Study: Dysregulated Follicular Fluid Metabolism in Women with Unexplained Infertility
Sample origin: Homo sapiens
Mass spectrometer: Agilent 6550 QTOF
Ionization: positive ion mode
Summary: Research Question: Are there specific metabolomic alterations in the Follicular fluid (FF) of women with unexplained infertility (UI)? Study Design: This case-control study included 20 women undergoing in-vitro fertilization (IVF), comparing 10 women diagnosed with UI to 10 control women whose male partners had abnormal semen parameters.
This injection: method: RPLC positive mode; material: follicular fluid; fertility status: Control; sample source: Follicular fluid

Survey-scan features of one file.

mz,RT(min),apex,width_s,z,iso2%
203.1489,1.90,1.5e4,19,1,-
169.0959,1.90,1.0e4,15,-,-
137.0699,1.90,1.0e4,13,-,-
279.1901,1.90,8.5e3,10,-,-
113.1065,1.90,6.7e3,9,-,-
149.0227,1.90,4.7e3,44,1,-
276.1426,1.90,3.1e3,13,-,-
192.1215,1.90,3.0e3,15,-,-
217.0454,1.90,1.8e3,37,-,-
234.1324,1.90,1.5e3,30,-,-
157.0962,1.90,1.1e3,25,-,-
186.0660,1.90,9.2e2,50,-,-
178.1219,1.90,8.1e2,37,-,-
211.1290,1.90,6.1e2,30,-,-
141.9578,1.90,6.1e2,153,-,-
243.1311,1.90,5.9e2,36,-,-
132.1012,1.95,1.2e4,12,-,-
156.0412,1.95,7.2e3,9,-,-
193.1534,1.95,2.3e3,12,-,-
102.0543,1.95,1.2e3,16,-,-
157.0160,2.02,7.5e2,178,-,-
189.9708,2.02,6.0e2,28,-,-
218.0482,2.02,5.1e2,32,-,-
280.0904,2.05,1.3e4,13,1,-
246.1798,2.05,5.8e3,9,-,-
184.0722,2.05,5.4e3,12,-,-
148.9440,2.05,1.7e3,268,-,-
338.0486,2.05,1.2e3,9,-,-
213.0772,2.05,7.4e2,45,-,-
342.0602,2.05,7.0e2,9,-,-
205.1535,2.05,6.8e2,28,-,-
193.0955,2.05,4.9e2,22,-,-
243.1818,2.11,5.3e3,9,-,-
245.1800,2.11,1.6e3,9,-,-
129.1015,2.11,1.5e3,39,-,-
143.0704,2.11,6.2e2,21,-,-
117.9953,2.11,3.3e2,15,-,-
195.0360,2.15,4.6e2,37,-,-
187.0270,2.15,3.8e2,12,-,-
131.9293,2.16,8.8e2,74,-,-
